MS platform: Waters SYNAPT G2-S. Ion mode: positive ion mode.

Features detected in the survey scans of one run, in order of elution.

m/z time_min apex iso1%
341.168 1.65 6.8e2 -
359.128 1.65 6.3e2 -
156.102 1.67 7.0e3 -
253.155 1.67 6.6e3 -
166.086 1.67 5.4e3 -
287.159 1.67 4.6e3 -
155.070 1.67 4.3e3 -
239.139 1.67 4.2e3 -
247.108 1.67 3.8e3 -
178.086 1.67 3.5e3 -
110.060 1.67 3.4e3 -
277.154 1.67 3.0e3 -
241.154 1.67 2.7e3 -
250.144 1.67 2.4e3 -
134.060 1.67 2.2e3 -
245.092 1.67 1.9e3 -
282.145 1.67 1.5e3 -
125.096 1.67 1.2e3 -
230.138 1.67 8.9e2 -
322.129 1.67 6.0e2 -
233.129 1.67 5.3e2 -
152.070 1.68 6.2e3 -
328.101 1.68 2.7e3 -
207.113 1.68 2.5e3 -
353.170 1.68 1.3e3 -
130.086 1.68 1.2e3 -
191.118 1.68 1.2e3 -
139.075 1.68 6.3e2 -
227.102 1.68 6.3e2 -
244.154 1.70 6.9e3 -
447.091 1.70 6.9e3 -
271.060 1.70 5.2e3 -
245.160 1.70 4.8e3 -
144.066 1.70 3.8e3 -
623.123 1.70 3.3e3 -
183.113 1.70 2.9e3 -
310.146 1.70 1.7e3 -
155.118 1.70 1.4e3 -
147.080 1.70 1.4e3 -
252.159 1.70 1.3e3 -
317.207 1.70 9.9e2 -
219.111 1.70 9.1e2 -
316.175 1.72 5.9e3 -
116.050 1.72 5.9e3 -
220.062 1.72 2.8e3 -
401.179 1.72 2.3e3 -
387.199 1.72 2.0e3 -
359.072 1.72 1.7e3 -
279.096 1.72 1.4e3 -
360.068 1.73 8.4e3 -
133.085 1.73 4.9e3 -
223.095 1.73 4.6e3 -
295.128 1.73 4.4e3 -
241.106 1.73 3.3e3 -
181.086 1.73 3.1e3 -
401.237 1.73 2.6e3 -
177.111 1.73 2.5e3 -
212.128 1.73 1.2e3 -
258.133 1.73 9.7e2 -
141.018 1.73 9.1e2 -
272.094 1.75 5.9e3 -
120.081 1.75 5.1e3 10
259.074 1.75 4.2e3 -
164.036 1.75 3.4e3 -
121.065 1.75 2.5e3 -
223.107 1.75 2.1e3 -
273.075 1.75 1.8e3 -
167.070 1.75 1.7e3 -
317.120 1.75 1.4e3 -
216.134 1.75 1.1e3 -
254.150 1.75 9.2e2 -
213.112 1.75 8.3e2 -
225.160 1.75 8.1e2 -
103.054 1.75 8.0e2 -
161.060 1.75 4.9e2 -
107.049 1.77 4.2e3 -
202.106 1.77 4.0e3 -
225.123 1.77 3.8e3 -
146.059 1.77 3.7e3 -
131.085 1.77 2.7e3 -
149.059 1.77 2.1e3 -
309.143 1.77 1.9e3 -
250.110 1.77 1.9e3 -
195.065 1.77 1.7e3 -
192.066 1.77 1.3e3 -
127.075 1.77 1.1e3 -
189.053 1.77 1.1e3 -
209.080 1.77 7.4e2 -
449.105 1.77 4.3e2 -
153.054 1.79 8.0e3 -
137.059 1.79 7.5e3 -
283.165 1.79 6.3e3 -
156.102 1.79 5.1e3 -
130.050 1.79 4.9e3 -
211.144 1.79 4.3e3 -
222.076 1.79 3.0e3 -
128.107 1.79 2.7e3 -
154.062 1.79 2.6e3 -
445.263 1.79 2.4e3 -
462.290 1.79 1.7e3 -
388.099 1.79 8.8e2 -
141.091 1.79 7.9e2 -
177.090 1.79 7.8e2 -
278.102 1.79 5.9e2 -
254.102 1.80 6.6e3 -
251.138 1.80 6.1e3 -
283.129 1.80 5.0e3 -
221.128 1.80 4.7e3 -
178.086 1.80 3.8e3 -
205.097 1.80 3.1e3 -
237.159 1.80 2.3e3 -
164.107 1.80 1.9e3 -
347.161 1.80 1.7e3 -
265.154 1.80 1.5e3 -
211.096 1.80 1.2e3 -
159.091 1.80 1.2e3 -
174.021 1.80 1.1e3 -
129.069 1.80 9.9e2 -
313.186 1.80 8.5e2 -
138.055 1.80 8.5e2 -
111.044 1.80 4.9e2 -
161.107 1.80 4.6e2 -
134.060 1.82 5.9e3 -
192.102 1.82 4.7e3 -
180.102 1.82 4.7e3 -
427.133 1.82 4.4e3 23
406.206 1.82 3.7e3 -
295.128 1.82 3.5e3 -
145.084 1.82 3.3e3 -
178.049 1.82 2.7e3 -
198.112 1.82 2.7e3 -
167.106 1.82 2.6e3 -
145.101 1.82 2.3e3 -
238.105 1.82 2.2e3 -
163.112 1.82 2.1e3 -
220.096 1.82 1.8e3 -
351.103 1.82 1.7e3 -
246.078 1.82 1.5e3 -
132.081 1.82 1.4e3 -
153.090 1.82 1.3e3 -
150.055 1.82 1.2e3 -
193.085 1.82 1.1e3 -
232.116 1.82 1.1e3 -
117.070 1.82 1.1e3 -
106.065 1.82 1.1e3 -
173.095 1.82 1.0e3 -
305.111 1.82 1.0e3 -
235.108 1.82 1.0e3 -
251.091 1.82 9.8e2 -
341.122 1.82 7.2e2 -
115.054 1.82 5.9e2 -
285.084 1.84 5.0e3 -
175.148 1.84 4.7e3 -
271.060 1.84 4.6e3 -
158.060 1.84 4.4e3 -
207.065 1.84 2.5e3 -
372.126 1.84 2.4e3 -
242.138 1.84 2.3e3 -
327.141 1.84 1.8e3 -
387.199 1.84 1.7e3 -
132.044 1.84 1.7e3 -
152.107 1.84 1.7e3 -
119.085 1.84 1.6e3 -
204.102 1.84 1.6e3 -
193.158 1.84 1.4e3 -
225.148 1.84 8.6e2 -
311.146 1.84 7.1e2 -
216.103 1.84 6.9e2 -
166.122 1.85 8.4e3 -
310.164 1.85 7.7e3 22
227.139 1.85 6.9e3 -
195.101 1.85 5.8e3 -
387.162 1.85 3.3e3 -
168.101 1.85 2.8e3 -
163.075 1.85 2.4e3 -
223.143 1.85 2.1e3 -
254.139 1.85 1.8e3 -
135.080 1.85 1.7e3 -
283.110 1.85 1.5e3 -
333.148 1.85 8.7e2 -
353.083 1.85 8.6e2 -
309.133 1.85 8.2e2 -
239.103 1.85 6.1e2 -
258.077 1.85 6.0e2 -
131.049 1.85 5.3e2 -
181.133 1.87 8.1e3 -
174.091 1.87 7.8e3 -
209.128 1.87 6.5e3 -
276.125 1.87 5.5e3 -
266.139 1.87 5.1e3 -
160.075 1.87 4.6e3 -
425.153 1.87 2.9e3 -
250.143 1.87 1.6e3 -
232.132 1.87 1.5e3 -
211.133 1.87 1.1e3 -
188.107 1.87 9.3e2 -
189.127 1.89 6.5e3 -
166.086 1.89 6.5e3 -
145.028 1.89 5.4e3 -
207.138 1.89 4.5e3 -
132.102 1.89 4.5e3 -
261.090 1.89 4.4e3 -
231.113 1.89 4.3e3 -
243.134 1.89 3.6e3 -
247.130 1.89 3.1e3 -
201.123 1.89 3.1e3 -
270.133 1.89 3.1e3 -
123.044 1.89 2.9e3 -
225.123 1.89 2.4e3 -
177.091 1.89 1.9e3 -
273.124 1.89 6.4e2 -
109.101 1.92 7.2e3 -
151.112 1.92 3.8e3 -
123.117 1.92 3.2e3 -
208.133 1.92 3.2e3 -
143.072 1.92 2.8e3 -
345.158 1.92 2.8e3 -
324.155 1.92 2.5e3 -
181.097 1.92 2.3e3 -
331.130 1.92 1.8e3 -
151.075 1.92 1.7e3 -
341.169 1.92 1.5e3 -
155.070 1.92 8.9e2 -
264.122 1.92 4.1e2 -
146.096 1.93 7.2e3 -
158.096 1.93 5.8e3 -
163.123 1.93 4.7e3 -
170.081 1.93 4.0e3 -
176.072 1.93 3.5e3 -
128.071 1.93 3.5e3 -
176.107 1.93 3.5e3 -
162.091 1.93 3.4e3 -
122.060 1.93 3.2e3 -
148.076 1.93 3.0e3 -
417.117 1.93 2.6e3 -
357.151 1.93 2.1e3 -
247.110 1.93 1.8e3 -
132.080 1.93 1.6e3 -
215.119 1.93 1.4e3 -
187.110 1.93 1.3e3 -
378.166 1.93 8.8e2 -
253.143 1.93 7.3e2 -
257.128 1.93 4.9e2 -
209.117 1.95 7.9e3 -
191.107 1.95 3.2e3 -
131.085 1.95 2.9e3 -
252.122 1.95 1.9e3 -
341.079 1.95 1.7e3 -
382.148 1.95 1.5e3 -
295.115 1.95 1.2e3 -
173.132 1.95 1.2e3 -
215.103 1.95 1.1e3 -
283.130 1.95 9.1e2 -
380.133 1.95 7.6e2 -
247.074 1.97 4.5e3 -
172.060 1.97 2.6e3 -
253.118 1.97 2.3e3 -
252.134 1.97 2.2e3 -
177.102 1.97 1.2e3 -
241.119 1.97 8.8e2 -
229.105 1.97 5.4e2 -
285.123 1.99 7.7e3 18
302.149 1.99 7.3e3 -
373.149 1.99 4.5e3 -
179.106 1.99 4.4e3 -
136.075 1.99 3.2e3 -
164.037 1.99 2.6e3 -
125.096 1.99 2.4e3 -
122.027 1.99 1.8e3 -
302.195 1.99 1.4e3 -
159.091 1.99 1.2e3 -
252.159 1.99 1.2e3 -
248.093 1.99 8.3e2 -
227.164 1.99 7.6e2 -
303.154 2.00 5.0e3 -
107.085 2.00 2.3e3 -
296.160 2.00 2.3e3 -
195.076 2.00 2.2e3 -
124.075 2.00 1.7e3 -
342.191 2.00 1.5e3 -
323.107 2.00 1.1e3 -
275.091 2.00 8.4e2 -
337.139 2.00 8.2e2 -
206.117 2.00 7.5e2 -
131.049 2.02 7.3e3 -
170.081 2.02 5.4e3 -
151.112 2.02 5.3e3 -
123.117 2.02 4.8e3 -
158.080 2.02 3.8e3 18
153.055 2.02 2.7e3 -
103.054 2.02 2.6e3 -
252.087 2.02 2.3e3 -
369.114 2.02 2.1e3 -
192.065 2.02 1.7e3 -
239.139 2.02 1.5e3 -
112.075 2.02 1.5e3 -
427.192 2.02 1.3e3 -
125.060 2.02 1.2e3 -
371.129 2.02 1.2e3 -
256.154 2.02 1.0e3 -
149.071 2.02 9.0e2 -
193.049 2.02 7.5e2 -
197.130 2.02 6.4e2 -
141.091 2.02 5.7e2 -
196.096 2.04 2.6e3 -
206.081 2.04 1.9e3 -
653.131 2.04 1.9e3 -
205.122 2.04 1.1e3 -
360.191 2.04 9.8e2 -
439.156 2.04 7.4e2 -
147.044 2.04 6.5e2 -
327.193 2.04 5.5e2 -
126.091 2.05 7.6e3 -
118.065 2.05 4.9e3 -
195.112 2.05 4.6e3 -
237.122 2.05 3.7e3 -
192.102 2.05 3.1e3 -
137.096 2.05 2.0e3 -
263.089 2.05 1.9e3 26
245.128 2.05 8.7e2 -
263.128 2.05 8.2e2 -
387.199 2.05 8.2e2 -
268.153 2.05 5.8e2 -
171.117 2.05 5.5e2 -
294.144 2.07 7.4e3 18
242.138 2.07 5.7e3 20
144.044 2.07 3.4e3 -
236.091 2.07 2.4e3 -
189.102 2.07 2.0e3 -
224.092 2.07 1.5e3 -
280.119 2.07 1.3e3 -
292.120 2.07 1.3e3 -
174.055 2.07 1.2e3 -
262.108 2.07 1.1e3 -
268.118 2.07 1.0e3 -
246.113 2.07 8.8e2 -
260.093 2.07 7.5e2 -
301.120 2.07 7.4e2 -
205.086 2.07 5.4e2 -
218.082 2.07 4.4e2 -
249.124 2.07 4.4e2 -
194.081 2.09 6.9e3 -
280.165 2.09 5.5e3 -
455.094 2.09 4.7e3 -
428.136 2.09 3.3e3 -
123.044 2.09 2.4e3 -
260.149 2.09 2.1e3 21
193.085 2.09 1.8e3 -
266.102 2.09 1.3e3 -
107.049 2.09 1.3e3 -
239.090 2.09 8.9e2 -
232.063 2.09 6.9e2 -
411.197 2.09 5.5e2 -
220.096 2.09 4.8e2 -
209.117 2.11 7.5e3 -
274.107 2.11 6.5e3 -
149.096 2.11 6.4e3 -
154.122 2.11 6.2e3 -
191.106 2.11 5.2e3 -
265.154 2.11 4.9e3 -
329.152 2.11 4.3e3 -
167.106 2.11 3.9e3 -
353.083 2.11 3.6e3 -
249.110 2.11 3.4e3 -
227.127 2.11 3.3e3 -
120.080 2.11 3.3e3 -
135.044 2.11 2.4e3 -
288.126 2.11 2.0e3 -
148.112 2.11 1.7e3 -
222.111 2.11 1.3e3 -
248.129 2.11 1.1e3 -
244.117 2.11 1.0e3 -
244.154 2.11 7.1e2 -
282.132 2.11 6.1e2 -
361.232 2.11 4.9e2 -
169.086 2.11 4.1e2 -
331.136 2.12 6.7e3 -
248.089 2.12 4.7e3 -
238.143 2.12 4.1e3 -
163.112 2.12 4.0e3 -
150.091 2.12 4.0e3 -
197.117 2.12 4.0e3 -
223.143 2.12 3.4e3 -
219.101 2.12 3.2e3 -
156.066 2.12 3.1e3 -
343.136 2.12 2.6e3 -
162.091 2.12 2.6e3 -
121.101 2.12 2.3e3 -
122.060 2.12 1.7e3 -
145.049 2.12 1.4e3 -
135.117 2.12 1.2e3 -
189.091 2.12 1.2e3 -
367.131 2.12 1.1e3 -
127.039 2.12 9.6e2 -
283.164 2.12 9.5e2 -
441.150 2.12 5.9e2 -
325.172 2.12 4.8e2 -
234.148 2.14 8.3e3 -
225.159 2.14 5.8e3 -
211.144 2.14 5.2e3 -
